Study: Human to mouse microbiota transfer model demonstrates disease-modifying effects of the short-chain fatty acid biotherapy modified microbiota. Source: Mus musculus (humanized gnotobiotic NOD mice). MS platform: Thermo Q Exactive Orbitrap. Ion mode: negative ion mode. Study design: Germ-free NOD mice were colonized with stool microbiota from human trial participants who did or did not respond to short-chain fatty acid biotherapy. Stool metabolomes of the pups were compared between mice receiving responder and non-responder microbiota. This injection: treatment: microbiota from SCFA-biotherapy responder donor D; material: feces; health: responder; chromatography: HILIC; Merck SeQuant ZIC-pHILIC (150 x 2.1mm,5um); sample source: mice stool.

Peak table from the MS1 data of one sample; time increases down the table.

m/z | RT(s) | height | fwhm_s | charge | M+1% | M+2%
250.0718 | 314 | 1.6e6 | 55 | - | - | -
341.0868 | 314 | 7.8e5 | 24 | - | - | -
227.1391 | 314 | 7.1e5 | 28 | - | - | -
266.0667 | 314 | 6.4e5 | 22 | - | - | -
376.1032 | 314 | 6.0e5 | 41 | - | - | -
279.0993 | 314 | 5.9e5 | 21 | - | - | -
361.1610 | 314 | 5.7e5 | 32 | - | - | -
342.1140 | 314 | 5.2e5 | 37 | - | - | -
338.1231 | 314 | 3.6e5 | 8 | - | - | -
267.0508 | 315 | 1.7e6 | 89 | - | - | -
209.0817 | 315 | 1.4e6 | 29 | - | - | -
245.1138 | 315 | 7.9e5 | 63 | - | - | -
180.0663 | 315 | 7.3e5 | 34 | - | - | -
181.0690 | 315 | 5.9e5 | 17 | - | - | -
299.0759 | 315 | 5.8e5 | 15 | - | - | -
318.0661 | 315 | 4.2e5 | 6 | - | - | -
169.0980 | 315 | 3.7e5 | 27 | - | - | -
231.0875 | 315 | 3.5e5 | 11 | - | - | -
244.0821 | 316 | 1.6e6 | 41 | - | - | -
287.1744 | 316 | 1.2e6 | 15 | - | - | -
297.0407 | 316 | 1.1e6 | 30 | - | - | -
123.9018 | 316 | 1.1e6 | 52 | - | - | -
322.1418 | 316 | 7.6e5 | 24 | - | - | -
459.3747 | 316 | 7.3e5 | 55 | - | - | -
237.0769 | 316 | 6.2e5 | 25 | - | - | -
363.1448 | 316 | 5.5e5 | 21 | - | - | -
187.0974 | 316 | 5.4e5 | 26 | - | - | -
243.1002 | 316 | 5.2e5 | 6 | - | - | -
327.1199 | 316 | 4.8e5 | 30 | - | - | -
300.1545 | 316 | 4.4e5 | 13 | - | - | -
361.0920 | 316 | 4.2e5 | 21 | - | - | -
263.0704 | 316 | 3.2e5 | 11 | - | - | -
195.0296 | 317 | 1.1e6 | 15 | - | - | -
270.0969 | 317 | 1.0e6 | 35 | - | - | -
367.1617 | 317 | 7.1e5 | 21 | - | - | -
193.0507 | 317 | 6.7e5 | 33 | - | - | -
302.1715 | 317 | 6.7e5 | 35 | - | - | -
297.0611 | 317 | 6.5e5 | 25 | - | - | -
262.0724 | 317 | 6.1e5 | 37 | - | - | -
519.3668 | 317 | 4.8e5 | 16 | - | - | -
355.1022 | 317 | 3.7e5 | 65 | - | - | -
168.0664 | 317 | 3.5e5 | 8 | - | - | -
323.0765 | 318 | 2.4e6 | 96 | - | - | -
138.0558 | 318 | 8.1e5 | 17 | - | - | -
243.0508 | 318 | 5.8e5 | 29 | - | - | -
348.1655 | 318 | 5.7e5 | 25 | - | - | -
289.0860 | 318 | 5.3e5 | 15 | - | - | -
225.0405 | 318 | 5.0e5 | 13 | - | - | -
354.1187 | 318 | 3.8e5 | 8 | - | - | -
141.0555 | 318 | 3.3e5 | 15 | - | - | -
502.3599 | 319 | 4.1e5 | 16 | - | - | -
301.0923 | 319 | 3.9e5 | 10 | - | - | -
202.1082 | 319 | 3.8e5 | 24 | - | - | -
239.1030 | 319 | 3.7e5 | 43 | - | - | -
605.4045 | 320 | 8.2e5 | 61 | - | - | -
535.3626 | 320 | 6.9e5 | 67 | - | - | -
215.0570 | 320 | 6.2e5 | 13 | - | - | -
252.1350 | 320 | 5.3e5 | 33 | - | - | -
249.0420 | 320 | 4.7e5 | 31 | - | - | -
194.0818 | 320 | 4.2e5 | 11 | - | - | -
87.0086 | 320 | 3.4e5 | 72 | - | - | -
563.1513 | 321 | 7.7e5 | 29 | - | - | -
215.1034 | 321 | 6.7e5 | 33 | - | - | -
323.1252 | 321 | 4.0e5 | 17 | - | - | -
199.1701 | 321 | 3.3e5 | 21 | - | - | -
192.0664 | 322 | 8.6e5 | 66 | - | - | -
209.0453 | 322 | 8.2e5 | 65 | - | - | -
125.8996 | 322 | 6.6e5 | 44 | - | - | -
240.0597 | 322 | 5.4e5 | 88 | - | - | -
322.1267 | 322 | 3.9e5 | 8 | - | - | -
312.1075 | 322 | 3.7e5 | 68 | - | - | -
248.0581 | 323 | 6.0e5 | 66 | - | - | -
312.1210 | 323 | 4.8e5 | 10 | - | - | -
283.1178 | 323 | 4.5e5 | 14 | - | - | -
101.0242 | 323 | 3.6e5 | 74 | - | - | -
412.1527 | 323 | 3.5e5 | 12 | - | - | -
288.0876 | 323 | 3.4e5 | 20 | - | - | -
405.0489 | 323 | 9.1e5 | 37 | - | - | -
300.1077 | 323 | 3.2e5 | 4 | - | - | -
259.0823 | 324 | 6.5e5 | 83 | - | - | -
157.1231 | 324 | 5.0e5 | 22 | - | - | -
649.2703 | 324 | 4.1e5 | 12 | - | - | -
327.1560 | 324 | 3.8e5 | 12 | - | - | -
103.0399 | 325 | 2.9e6 | 49 | - | - | -
131.0711 | 325 | 2.1e6 | 46 | - | - | -
285.0973 | 325 | 4.5e5 | 61 | - | - | -
270.1097 | 325 | 4.3e5 | 29 | - | - | -
298.0923 | 325 | 4.1e5 | 41 | - | - | -
329.1356 | 325 | 3.4e5 | 24 | - | - | -
206.0458 | 325 | 3.4e5 | 12 | - | - | -
260.1136 | 326 | 6.4e5 | 37 | - | - | -
255.0540 | 326 | 5.5e5 | 7 | - | - | -
262.1082 | 326 | 3.7e5 | 19 | - | - | -
304.5711 | 326 | 3.2e5 | 6 | - | - | -
182.0282 | 327 | 5.1e5 | 42 | - | - | -
113.0606 | 328 | 3.8e5 | 25 | - | - | -
637.3075 | 329 | 4.4e5 | 14 | - | - | -
380.0985 | 329 | 4.2e5 | 64 | - | - | -
302.1354 | 329 | 4.0e5 | 27 | - | - | -
333.1913 | 329 | 3.7e5 | 7 | - | - | -
90.9711 | 330 | 3.6e5 | 26 | - | - | -
405.2643 | 331 | 4.1e5 | 11 | - | - | -
174.0228 | 331 | 3.9e5 | 31 | - | - | -
347.0768 | 331 | 3.4e5 | 34 | - | - | -
595.2416 | 332 | 3.7e5 | 17 | - | - | -
540.2555 | 333 | 3.6e5 | 19 | - | - | -
247.0822 | 333 | 3.4e5 | 15 | - | - | -
280.1182 | 333 | 4.4e5 | 23 | - | - | -
308.0767 | 333 | 3.7e5 | 47 | - | - | -
304.6144 | 333 | 3.3e5 | 16 | - | - | -
256.1184 | 334 | 1.5e6 | 75 | - | - | -
298.0692 | 334 | 7.2e5 | 54 | - | - | -
215.1287 | 335 | 1.4e6 | 32 | - | - | -
217.1078 | 336 | 8.7e5 | 86 | - | - | -
338.0888 | 336 | 3.4e5 | 8 | - | - | -
388.1719 | 337 | 4.3e5 | 19 | - | - | -
305.1054 | 337 | 3.4e5 | 10 | - | - | -
307.0705 | 338 | 3.5e5 | 7 | - | - | -
339.1070 | 338 | 3.5e5 | 25 | - | - | -
314.1095 | 338 | 3.4e5 | 33 | - | - | -
387.1076 | 339 | 4.6e5 | 29 | - | - | -
166.0544 | 340 | 1.0e6 | 131 | - | - | -
107.0606 | 340 | 4.2e5 | 23 | - | - | -
223.1084 | 340 | 4.0e5 | 54 | - | - | -
379.1499 | 340 | 3.5e5 | 6 | - | - | -
269.1142 | 340 | 3.3e5 | 9 | - | - | -
143.0711 | 341 | 3.6e5 | 52 | - | - | -
190.0542 | 343 | 1.2e6 | 62 | - | - | -
247.1187 | 343 | 1.0e6 | 84 | - | - | -
597.1447 | 343 | 9.6e5 | 28 | - | - | -
300.1076 | 343 | 4.1e5 | 57 | - | - | -
257.1140 | 343 | 3.9e5 | 45 | - | - | -
356.1462 | 344 | 4.4e5 | 50 | - | - | -
364.1619 | 344 | 3.8e5 | 46 | - | - | -
91.0219 | 345 | 6.6e5 | 50 | - | - | -
222.0880 | 345 | 4.5e5 | 59 | - | - | -
186.0405 | 345 | 3.8e5 | 56 | - | - | -
363.1448 | 345 | 3.2e5 | 14 | - | - | -
305.0670 | 347 | 3.6e5 | 18 | - | - | -
243.1241 | 348 | 2.8e6 | 45 | - | - | -
288.1552 | 349 | 4.0e5 | 59 | - | - | -
274.1293 | 349 | 3.6e5 | 24 | - | - | -
376.1516 | 350 | 4.0e5 | 18 | - | - | -
239.0923 | 350 | 3.2e5 | 62 | - | - | -
385.1717 | 352 | 3.7e5 | 36 | - | - | -
379.1026 | 354 | 3.8e5 | 33 | - | - | -
183.0490 | 355 | 7.6e5 | 15 | - | - | -
315.0507 | 355 | 4.5e5 | 18 | - | - | -
315.0989 | 355 | 3.9e5 | 35 | - | - | -
265.1193 | 355 | 3.8e5 | 26 | - | - | -
233.0457 | 355 | 3.6e5 | 19 | - | - | -
200.0562 | 355 | 3.5e5 | 7 | - | - | -
283.0944 | 355 | 3.4e5 | 40 | - | - | -
338.0885 | 355 | 3.4e5 | 14 | - | - | -
265.0367 | 355 | 3.3e5 | 24 | - | - | -
323.1250 | 356 | 4.1e5 | 18 | - | - | -
374.1567 | 356 | 3.7e5 | 43 | - | - | -
152.0351 | 356 | 3.7e5 | 46 | - | - | -
269.0843 | 356 | 3.3e5 | 8 | - | - | -
153.0555 | 357 | 4.0e5 | 69 | - | - | -
185.0645 | 357 | 4.0e5 | 50 | - | - | -
281.1257 | 358 | 4.7e5 | 55 | - | - | -
232.0618 | 358 | 4.6e5 | 41 | - | - | -
518.3551 | 358 | 4.3e5 | 47 | - | - | -
353.0869 | 358 | 3.6e5 | 69 | - | - | -
340.1033 | 358 | 3.6e5 | 25 | - | - | -
163.0398 | 358 | 3.3e5 | 18 | - | - | -
361.0921 | 358 | 3.3e5 | 46 | - | - | -
284.0773 | 359 | 4.6e5 | 66 | - | - | -
381.1913 | 359 | 4.5e5 | 47 | - | - | -
285.1100 | 359 | 3.4e5 | 13 | - | - | -
289.0869 | 359 | 3.3e5 | 15 | - | - | -
213.1129 | 359 | 3.3e5 | 21 | - | - | -
170.0821 | 359 | 3.3e5 | 65 | - | - | -
215.0486 | 360 | 1.8e6 | 72 | - | - | -
102.0639 | 360 | 7.1e5 | 103 | - | - | -
341.1461 | 360 | 5.6e5 | 20 | - | - | -
343.1020 | 360 | 5.4e5 | 65 | - | - | -
299.0556 | 360 | 4.6e5 | 34 | - | - | -
287.1274 | 360 | 4.1e5 | 46 | - | - | -
87.0449 | 361 | 1.2e6 | 9 | - | - | -
218.0463 | 361 | 3.8e5 | 48 | - | - | -
130.0871 | 361 | 3.3e5 | 35 | - | - | -
149.0605 | 361 | 3.2e5 | 51 | - | - | -
153.0191 | 362 | 4.5e5 | 54 | - | - | -
307.0705 | 362 | 4.0e5 | 26 | - | - | -
183.0299 | 362 | 3.6e5 | 43 | - | - | -
364.1032 | 362 | 3.3e5 | 23 | - | - | -
252.1350 | 362 | 4.0e5 | 35 | - | - | -
244.1275 | 362 | 3.9e5 | 40 | - | - | -
351.1078 | 362 | 3.7e5 | 55 | - | - | -
324.0802 | 363 | 4.1e5 | 29 | - | - | -
154.0507 | 363 | 4.0e5 | 40 | - | - | -
206.0456 | 363 | 3.2e5 | 60 | - | - | -
273.0976 | 363 | 3.2e5 | 13 | - | - | -
268.9977 | 364 | 7.0e5 | 13 | - | - | -
188.0926 | 364 | 5.7e5 | 65 | - | - | -
297.1164 | 364 | 5.0e5 | 19 | - | - | -
264.0872 | 365 | 1.4e6 | 105 | - | - | -
114.0557 | 365 | 1.1e6 | 91 | - | - | -
116.0503 | 365 | 5.9e5 | 40 | - | - | -
150.0194 | 365 | 5.4e5 | 55 | - | - | -
224.0561 | 365 | 5.3e5 | 67 | - | - | -
247.0820 | 365 | 3.3e5 | 74 | - | - | -
166.9571 | 365 | 3.2e5 | 86 | - | - | -
121.0581 | 366 | 6.3e5 | 43 | - | - | -
140.0351 | 366 | 4.1e5 | 65 | - | - | -
123.0085 | 366 | 3.7e5 | 36 | - | - | -
168.0664 | 366 | 3.7e5 | 85 | - | - | -
144.0452 | 367 | 7.2e5 | 38 | - | - | -
194.0819 | 367 | 3.9e5 | 56 | - | - | -
352.1033 | 367 | 3.6e5 | 38 | - | - | -
267.0297 | 368 | 1.3e6 | 69 | - | - | -
313.1405 | 369 | 4.1e5 | 54 | - | - | -
453.2805 | 369 | 3.7e5 | 36 | - | - | -
269.0212 | 371 | 7.5e5 | 39 | - | - | -
150.0558 | 371 | 4.3e5 | 52 | - | - | -
94.9804 | 372 | 1.8e6 | 148 | - | - | -
242.0664 | 372 | 9.2e5 | 67 | - | - | -
137.0605 | 372 | 4.7e5 | 74 | - | - | -
362.1233 | 372 | 3.3e5 | 6 | - | - | -
267.1232 | 372 | 3.2e5 | 10 | - | - | -
87.0449 | 373 | 2.3e6 | 13 | - | - | -
270.1098 | 373 | 3.5e5 | 8 | - | - | -
290.6371 | 375 | 3.3e5 | 26 | - | - | -
320.1135 | 377 | 3.3e5 | 26 | - | - | -
290.1356 | 378 | 8.2e5 | 25 | - | - | -
226.0912 | 378 | 4.0e5 | 45 | - | - | -
202.0719 | 378 | 3.5e5 | 90 | - | - | -
260.9894 | 378 | 3.3e5 | 38 | - | - | -
282.1376 | 379 | 9.9e5 | 23 | - | - | -
439.2652 | 379 | 4.6e5 | 39 | - | - | -
387.1076 | 379 | 3.8e5 | 35 | - | - | -
359.2069 | 380 | 3.5e5 | 24 | - | - | -
87.0449 | 381 | 3.0e6 | 8 | - | - | -
237.0401 | 381 | 2.0e6 | 40 | - | - | -
123.0449 | 381 | 7.1e5 | 41 | - | - | -
202.0178 | 382 | 4.4e5 | 93 | - | - | -
269.0061 | 382 | 3.8e5 | 16 | - | - | -
282.6397 | 382 | 3.8e5 | 26 | - | - | -
191.0561 | 382 | 3.8e5 | 78 | - | - | -
389.1235 | 382 | 3.7e5 | 48 | - | - | -
91.0218 | 383 | 1.1e6 | 18 | - | - | -
87.0449 | 384 | 3.2e6 | 4 | - | - | -
353.0486 | 384 | 5.8e5 | 29 | - | - | -
270.0696 | 385 | 2.7e6 | 106 | - | - | -
144.9752 | 388 | 1.0e6 | 118 | - | - | -
233.0928 | 390 | 4.0e5 | 91 | - | - | -
100.9854 | 395 | 2.2e6 | 134 | - | - | -
289.1283 | 397 | 3.3e5 | 26 | - | - | -
94.9804 | 409 | 1.5e6 | 6 | - | - | -
106.0408 | 411 | 8.7e5 | 6 | - | - | -
122.9674 | 411 | 3.8e5 | 83 | - | - | -
304.6176 | 416 | 3.2e5 | 24 | - | - | -
106.0409 | 418 | 1.1e6 | 5 | - | - | -
94.9804 | 421 | 1.5e6 | 14 | - | - | -
188.9390 | 424 | 3.2e5 | 47 | - | - | -
108.9960 | 426 | 5.7e5 | 74 | - | - | -
184.9676 | 427 | 3.6e5 | 58 | - | - | -
135.9707 | 434 | 2.3e6 | 30 | - | - | -
531.2978 | 436 | 4.0e5 | 17 | - | - | -
94.9804 | 437 | 1.7e6 | 14 | - | - | -
515.1213 | 440 | 5.3e5 | 20 | - | - | -
194.9965 | 441 | 4.3e5 | 18 | - | - | -
126.0388 | 442 | 3.6e5 | 37 | - | - | -
221.1544 | 442 | 3.5e5 | 27 | - | - | -
228.2046 | 442 | 3.5e5 | 28 | - | - | -
203.1287 | 443 | 4.5e5 | 16 | - | - | -
154.9806 | 443 | 3.2e5 | 33 | - | - | -
143.1075 | 444 | 7.8e5 | 35 | - | - | -
268.9957 | 444 | 6.2e5 | 3 | - | - | -
294.1789 | 444 | 5.8e5 | 40 | - | - | -
269.1028 | 444 | 4.8e5 | 5 | - | - | -
94.9804 | 446 | 1.9e6 | 15 | - | - | -
277.0588 | 446 | 3.3e5 | 49 | - | - | -
293.1754 | 447 | 3.0e6 | 41 | - | - | -
271.0503 | 447 | 2.5e6 | 15 | - | - | -
315.0989 | 447 | 5.0e5 | 15 | - | - | -
171.1388 | 447 | 3.3e5 | 16 | - | - | -
106.0408 | 448 | 1.7e6 | 8 | - | - | -
605.4042 | 448 | 6.0e5 | 21 | 1 | 47 | -
150.9891 | 448 | 3.6e5 | 51 | - | - | -
455.1006 | 449 | 5.4e5 | 15 | - | - | -
243.0508 | 449 | 3.7e5 | 10 | - | - | -
323.1243 | 450 | 1.8e6 | 28 | - | - | -
304.1163 | 450 | 1.1e6 | 6 | - | - | -
499.3040 | 450 | 5.5e5 | 17 | - | - | -
191.0017 | 450 | 4.8e5 | 78 | - | - | -
238.0439 | 450 | 4.5e5 | 14 | - | - | -
116.9343 | 451 | 1.6e6 | 13 | - | - | -
273.1703 | 451 | 1.1e6 | 5 | - | - | -
284.6468 | 451 | 9.9e5 | 5 | - | - | -
204.0910 | 451 | 9.1e5 | 5 | - | - | -
307.0825 | 451 | 7.4e5 | 6 | - | - | -
504.3395 | 451 | 7.3e5 | 9 | - | - | -
182.0279 | 451 | 7.3e5 | 5 | - | - | -
195.0857 | 451 | 6.7e5 | 5 | - | - | -
181.9914 | 451 | 6.7e5 | 5 | - | - | -
942.5086 | 451 | 6.4e5 | 7 | - | - | -
91.0219 | 451 | 6.3e5 | 7 | - | - | -
421.2585 | 451 | 5.9e5 | 5 | - | - | -
249.6511 | 451 | 5.4e5 | 6 | - | - | -
569.3007 | 451 | 5.2e5 | 7 | - | - | -
129.0918 | 451 | 5.0e5 | 7 | - | - | -
498.2884 | 451 | 4.7e5 | 10 | - | - | -
494.6944 | 451 | 4.1e5 | 5 | - | - | -
239.1398 | 451 | 4.0e5 | 27 | - | - | -
393.1668 | 451 | 3.8e5 | 4 | - | - | -
319.1302 | 451 | 3.3e5 | 8 | - | - | -
611.2548 | 452 | 1.5e6 | 6 | 1 | 30 | -
446.1563 | 452 | 1.2e6 | 5 | - | - | -
209.0123 | 452 | 1.1e6 | 5 | - | - | -
317.6395 | 452 | 9.1e5 | 6 | - | - | -
164.6145 | 452 | 8.5e5 | 4 | - | - | -
350.1430 | 452 | 5.6e5 | 5 | - | - | -
351.0714 | 452 | 3.8e5 | 5 | - | - | -
389.2077 | 452 | 3.8e5 | 5 | - | - | -
301.1437 | 453 | 1.6e6 | 10 | - | - | -
465.3210 | 453 | 8.4e5 | 5 | - | - | -
216.9841 | 453 | 7.1e5 | 7 | - | - | -
649.3434 | 453 | 7.0e5 | 5 | - | - | -
675.3031 | 453 | 6.1e5 | 7 | - | - | -
556.3247 | 454 | 8.2e5 | 7 | - | - | -
109.0292 | 455 | 2.0e6 | 12 | - | - | -
123.9018 | 455 | 1.8e6 | 8 | - | - | -
237.1241 | 456 | 3.1e6 | 10 | - | - | -
365.1350 | 456 | 3.1e6 | 9 | - | - | -
290.6378 | 456 | 2.7e6 | 8 | - | - | -
592.2252 | 456 | 2.1e6 | 9 | - | - | -
376.1035 | 456 | 1.8e6 | 10 | - | - | -
478.2921 | 456 | 1.6e6 | 5 | - | - | -
277.1215 | 456 | 3.4e6 | 8 | - | - | -
233.0928 | 456 | 3.3e6 | 5 | - | - | -
194.0782 | 456 | 3.3e6 | 6 | - | - | -
609.1446 | 456 | 3.1e6 | 41 | - | - | -
257.6486 | 456 | 3.0e6 | 7 | - | - | -
262.0720 | 456 | 2.9e6 | 9 | - | - | -
306.0982 | 456 | 2.9e6 | 8 | - | - | -
170.0821 | 456 | 2.8e6 | 10 | - | - | -
263.1287 | 456 | 2.7e6 | 8 | - | - | -
141.0191 | 456 | 2.5e6 | 12 | - | - | -
294.6010 | 456 | 2.2e6 | 8 | - | - | -
223.1084 | 456 | 2.2e6 | 8 | - | - | -
203.0831 | 456 | 2.1e6 | 9 | - | - | -
284.0774 | 456 | 2.0e6 | 11 | - | - | -
235.0611 | 456 | 1.9e6 | 10 | - | - | -
283.0459 | 456 | 1.9e6 | 8 | - | - | -
283.0947 | 456 | 1.8e6 | 10 | - | - | -
293.0666 | 456 | 1.5e6 | 4 | - | - | -
183.0297 | 456 | 1.4e6 | 15 | - | - | -
421.1599 | 456 | 1.3e6 | 10 | - | - | -
378.1187 | 457 | 3.4e6 | 7 | - | - | -
337.0919 | 457 | 3.3e6 | 8 | - | - | -
286.0926 | 457 | 3.1e6 | 14 | - | - | -
209.0454 | 457 | 3.1e6 | 9 | - | - | -
312.1078 | 457 | 3.0e6 | 6 | - | - | -
143.0348 | 457 | 2.9e6 | 8 | - | - | -
348.1086 | 457 | 2.8e6 | 5 | - | - | -
282.0973 | 457 | 2.8e6 | 8 | - | - | -
427.2330 | 457 | 2.6e6 | 5 | - | - | -
299.0749 | 457 | 2.6e6 | 8 | - | - | -
236.0926 | 457 | 2.5e6 | 7 | - | - | -
164.0478 | 457 | 2.4e6 | 5 | - | - | -
353.0874 | 457 | 2.4e6 | 10 | - | - | -
299.1278 | 457 | 2.4e6 | 10 | - | - | -
350.1241 | 457 | 2.4e6 | 8 | - | - | -
355.1018 | 457 | 2.4e6 | 10 | - | - | -
271.1551 | 457 | 2.3e6 | 9 | - | - | -
164.0352 | 457 | 2.2e6 | 5 | - | - | -
375.1771 | 457 | 2.1e6 | 8 | - | - | -
322.0931 | 457 | 2.1e6 | 8 | - | - | -
139.0399 | 457 | 2.1e6 | 9 | - | - | -
552.2672 | 457 | 2.1e6 | 9 | - | - | -
157.0504 | 457 | 2.0e6 | 10 | - | - | -
266.1029 | 457 | 1.9e6 | 11 | - | - | -
123.0563 | 457 | 1.9e6 | 7 | - | - | -
541.1461 | 457 | 1.8e6 | 6 | - | - | -
261.1129 | 457 | 1.8e6 | 8 | - | - | -
298.0922 | 457 | 1.8e6 | 7 | - | - | -
231.0872 | 457 | 1.8e6 | 6 | - | - | -
141.0556 | 457 | 1.8e6 | 9 | - | - | -
379.1026 | 457 | 1.7e6 | 11 | - | - | -
137.0241 | 457 | 1.6e6 | 12 | - | - | -
512.2670 | 457 | 1.5e6 | 5 | - | - | -
246.0436 | 457 | 1.5e6 | 10 | - | - | -
349.2013 | 457 | 1.4e6 | 12 | - | - | -
340.1030 | 457 | 1.4e6 | 6 | - | - | -
385.1138 | 457 | 1.4e6 | 9 | - | - | -
341.0871 | 458 | 3.4e6 | 8 | - | - | -
259.1298 | 458 | 3.3e6 | 6 | - | - | -
289.1281 | 458 | 3.2e6 | 5 | - | - | -
379.2480 | 458 | 3.2e6 | 5 | - | - | -
545.1282 | 458 | 3.1e6 | 9 | - | - | -
115.0399 | 458 | 3.1e6 | 5 | - | - | -
119.0170 | 458 | 2.9e6 | 8 | - | - | -
288.6194 | 458 | 2.9e6 | 5 | - | - | -
349.1400 | 458 | 2.9e6 | 11 | - | - | -
225.1127 | 458 | 2.8e6 | 5 | - | - | -
278.1031 | 458 | 2.8e6 | 6 | - | - | -
301.1193 | 458 | 2.8e6 | 6 | - | - | -
